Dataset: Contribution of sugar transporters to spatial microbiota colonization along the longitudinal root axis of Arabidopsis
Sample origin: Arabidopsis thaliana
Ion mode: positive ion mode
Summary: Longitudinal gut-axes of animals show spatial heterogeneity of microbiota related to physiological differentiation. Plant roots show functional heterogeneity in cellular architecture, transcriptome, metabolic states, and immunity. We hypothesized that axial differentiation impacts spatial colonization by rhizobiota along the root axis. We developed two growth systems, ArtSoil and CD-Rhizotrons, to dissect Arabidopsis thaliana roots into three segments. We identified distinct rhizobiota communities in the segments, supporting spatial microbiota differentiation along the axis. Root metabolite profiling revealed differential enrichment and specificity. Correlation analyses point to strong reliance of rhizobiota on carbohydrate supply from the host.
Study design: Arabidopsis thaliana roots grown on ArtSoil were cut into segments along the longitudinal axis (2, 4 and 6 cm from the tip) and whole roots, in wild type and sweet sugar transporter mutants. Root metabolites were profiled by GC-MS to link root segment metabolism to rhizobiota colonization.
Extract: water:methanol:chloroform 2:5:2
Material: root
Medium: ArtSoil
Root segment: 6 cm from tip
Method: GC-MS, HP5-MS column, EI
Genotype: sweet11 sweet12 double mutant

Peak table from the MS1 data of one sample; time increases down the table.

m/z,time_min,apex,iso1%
379.1,14.75,1.4e3,42
267.0,14.75,1.3e3,-
139.0,14.75,1.3e3,-
145.0,14.75,1.0e4,-
83.0,14.75,1.0e4,-
243.1,14.75,9.9e3,-
466.3,14.75,9.5e3,42
142.0,14.75,9.1e3,-
202.1,14.75,8.6e3,-
344.2,14.75,8.1e3,-
247.1,14.75,8.1e3,-
115.0,14.75,7.9e3,-
256.1,14.75,7.4e3,-
132.0,14.75,6.8e3,-
268.1,14.75,6.7e3,-
235.1,14.75,6.3e3,28
390.2,14.75,6.2e3,31
358.2,14.75,6.2e3,-
169.0,14.75,6.1e3,-
265.1,14.75,6.1e3,-
345.1,14.75,5.6e3,-
113.0,14.75,5.1e3,-
228.1,14.75,4.8e3,-
82.0,14.75,4.7e3,-
126.0,14.75,4.6e3,-
187.1,14.75,4.4e3,-
99.0,14.75,4.3e3,-
88.0,14.75,4.2e3,-
170.0,14.75,4.1e3,-
87.0,14.75,4.1e3,-
209.0,14.75,4.0e3,-
448.2,14.75,3.9e3,-
240.1,14.75,3.9e3,-
84.0,14.75,3.6e3,-
151.0,14.75,3.6e3,-
248.1,14.75,3.4e3,-
141.0,14.75,3.4e3,-
303.1,14.75,3.3e3,-
290.1,14.75,3.2e3,-
71.1,14.75,3.0e3,-
389.2,14.75,3.0e3,-
257.0,14.75,2.8e3,-
168.0,14.75,2.8e3,-
61.0,14.75,2.7e3,-
359.2,14.75,2.6e3,-
360.1,14.75,2.5e3,-
316.1,14.75,2.5e3,-
271.1,14.75,2.4e3,-
449.2,14.75,2.0e3,-
288.0,14.75,1.8e3,-
249.0,14.75,1.7e3,-
68.0,14.75,1.7e3,-
98.0,14.75,1.6e3,-
523.2,14.75,1.4e3,-
172.0,14.75,1.0e4,-
332.1,14.75,9.5e3,-
366.2,14.75,9.3e3,33
116.1,14.75,8.3e3,-
464.2,14.75,8.1e3,45
245.1,14.75,7.8e3,-
333.1,14.75,7.1e3,-
331.1,14.75,6.6e3,-
304.1,14.75,5.3e3,-
242.1,14.75,5.0e3,-
330.1,14.75,4.8e3,-
260.1,14.75,4.7e3,-
259.1,14.75,4.7e3,-
188.1,14.75,4.5e3,-
214.0,14.75,4.0e3,-
334.1,14.75,3.8e3,-
336.1,14.75,3.2e3,35
554.3,14.75,3.1e3,-
67.0,14.75,2.9e3,-
346.1,14.75,2.9e3,-
85.0,14.75,2.9e3,-
152.0,14.75,2.6e3,-
196.0,14.75,2.5e3,-
286.1,14.75,2.3e3,-
112.0,14.75,2.2e3,-
350.1,14.75,2.1e3,-
480.2,14.75,1.9e3,38
140.0,14.75,1.9e3,-
185.0,14.75,1.8e3,-
254.0,14.75,1.8e3,-
420.1,14.75,1.8e3,-
272.1,14.75,1.6e3,-
258.1,14.75,1.6e3,-
153.0,14.75,1.4e3,-
182.0,14.75,1.4e3,-
381.1,14.75,1.4e3,-
315.0,14.75,1.3e3,-
422.2,14.76,3.2e3,35
261.1,14.76,3.1e3,-
393.1,14.76,2.1e3,-
96.0,14.76,1.6e3,-
227.1,14.79,2.3e3,-
128.1,14.80,9.6e3,-
200.1,14.80,5.6e3,-
88.0,14.80,2.8e3,-
112.0,14.80,1.9e3,-
